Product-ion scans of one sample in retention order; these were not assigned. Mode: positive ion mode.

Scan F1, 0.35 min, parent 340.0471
strong (>30%): 179.037 177.040 181.035
medium (5-30%): 287.040 71.038 88.063 285.041 232.039 234.038 90.060 73.035
weak (<5%): 196.063 105.089

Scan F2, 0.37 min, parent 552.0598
strong (>30%): 338.049 446.054 340.046 444.054 285.046 391.054 177.043 393.048 339.049 445.055 336.053
medium (5-30%): 179.040 283.049 499.058

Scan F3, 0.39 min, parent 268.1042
strong (>30%): 112.895 136.061 185.960 207.941
medium (5-30%): 207.987 186.997 209.079 185.996 122.991 251.175 109.920 170.096 111.917 165.976

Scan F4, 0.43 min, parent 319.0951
strong (>30%): 319.096 138.938 136.940 220.941
medium (5-30%): 236.915 218.943 234.918
weak (<5%): 220.904 274.910 122.924

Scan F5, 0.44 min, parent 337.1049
strong (>30%): 337.104
medium (5-30%): 138.938 236.915 238.913 136.941 140.936
weak (<5%): 178.871 292.877 255.092 172.907 176.876 96.924 239.069 255.064

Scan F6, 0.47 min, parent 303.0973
strong (>30%): 138.938 136.939 258.935 220.945
medium (5-30%): 218.942 122.925 94.930 221.034 204.931 268.192 220.901
weak (<5%): 160.901 234.914 202.977

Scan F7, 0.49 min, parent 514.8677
strong (>30%): 176.875 356.857 136.941 236.914 234.919 334.893 454.828 129.102
medium (5-30%): 277.088 332.893 138.939 318.910 470.868 100.113

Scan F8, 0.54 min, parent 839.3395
strong (>30%): 453.165 425.135
medium (5-30%): 839.336

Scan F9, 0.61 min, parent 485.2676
strong (>30%): 71.063
medium (5-30%): 425.125 119.084 468.363 283.177
weak (<5%): 365.090 450.358 185.009 133.085 453.148 450.349 245.054

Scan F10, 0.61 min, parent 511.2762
strong (>30%): 453.166 511.282
medium (5-30%): 97.077 437.190

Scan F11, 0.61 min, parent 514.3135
strong (>30%): 514.316
medium (5-30%): 100.113 415.212 454.162 119.087
weak (<5%): 135.080 281.138 260.069 124.990 380.111 83.087 259.062 185.010

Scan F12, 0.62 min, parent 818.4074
strong (>30%): 415.211 432.239 818.410
medium (5-30%): 387.181 404.207 119.086 281.137

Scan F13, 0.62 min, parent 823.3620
strong (>30%): 437.194 823.364
medium (5-30%): 409.162
weak (<5%): 453.165

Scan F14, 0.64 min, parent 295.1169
strong (>30%): 133.065 295.120 277.216
medium (5-30%): 249.221 105.072 277.101 97.030 151.079 277.133 149.025
weak (<5%): 127.040 231.211 162.098 107.089

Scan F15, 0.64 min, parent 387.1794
strong (>30%): 387.185 105.071 331.130
medium (5-30%): 175.016 121.066 267.125
weak (<5%): 275.069 281.102 147.065 129.056 231.077 119.051

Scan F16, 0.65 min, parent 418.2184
strong (>30%): 418.221 119.087 120.090
medium (5-30%): 121.093
weak (<5%): 135.081 136.085 401.210 137.088 297.122 283.151 284.151 122.097 134.067 400.217

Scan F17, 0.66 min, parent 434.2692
strong (>30%): 417.218 119.087 120.090 135.082
medium (5-30%): 136.085 283.146 121.093 282.143 416.214 137.087 281.138 107.087 399.210
weak (<5%): 108.091

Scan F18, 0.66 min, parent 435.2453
strong (>30%): 418.221
medium (5-30%): 435.246 119.087 120.090 135.082 136.084 229.004 121.094 417.218
weak (<5%): 283.143 137.087 284.148

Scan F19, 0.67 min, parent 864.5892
strong (>30%): 415.215 432.236 449.262 417.208 416.219 450.242 453.164 433.242 450.177 434.254
medium (5-30%): 450.208 298.143 864.595 433.208

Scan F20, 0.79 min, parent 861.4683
strong (>30%): 429.228 430.230 447.257 446.253
medium (5-30%): 415.214 416.215 676.628 432.235 119.086 433.238 437.189 133.103
weak (<5%): 453.162 281.144

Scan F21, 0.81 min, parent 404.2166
strong (>30%): 387.193 331.131
medium (5-30%): 175.015 404.218 275.067

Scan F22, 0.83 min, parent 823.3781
strong (>30%): 437.193 823.377
medium (5-30%): 409.170
weak (<5%): 455.165 453.164

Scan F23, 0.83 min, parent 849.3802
strong (>30%): 435.165 849.377 437.193
medium (5-30%): 416.212 417.216 415.212 418.223 453.167 433.241 434.244
weak (<5%): 119.086 432.237

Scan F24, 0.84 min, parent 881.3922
strong (>30%): 467.181 881.384
medium (5-30%): 453.167

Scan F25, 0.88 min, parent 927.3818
strong (>30%): 927.382 513.177 867.362
medium (5-30%): 453.160
weak (<5%): 529.208

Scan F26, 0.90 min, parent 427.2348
strong (>30%): 427.234
medium (5-30%): 59.064
weak (<5%): 410.322 119.086 283.178 284.182 133.083 344.988 369.174 89.058 262.982 409.310

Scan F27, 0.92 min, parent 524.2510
strong (>30%): 451.165
medium (5-30%): 524.254 395.100 331.131 507.229 387.193 433.154
weak (<5%): 377.091

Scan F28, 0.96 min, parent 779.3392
strong (>30%): 437.193 365.136 779.344
weak (<5%): 606.560

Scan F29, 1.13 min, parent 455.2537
strong (>30%): 455.250 59.063
weak (<5%): 314.242

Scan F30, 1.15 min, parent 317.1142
strong (>30%): 317.114 282.252
medium (5-30%): 300.264 256.963 281.251 264.243 299.258 246.231
weak (<5%): 257.257 236.251 263.242 268.196 196.959 147.115

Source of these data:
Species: Mus musculus
Treatment: high-fat diet
Material: sciatic nerve
Time: 24 weeks of age
Strain: C57BL/6
Dataset: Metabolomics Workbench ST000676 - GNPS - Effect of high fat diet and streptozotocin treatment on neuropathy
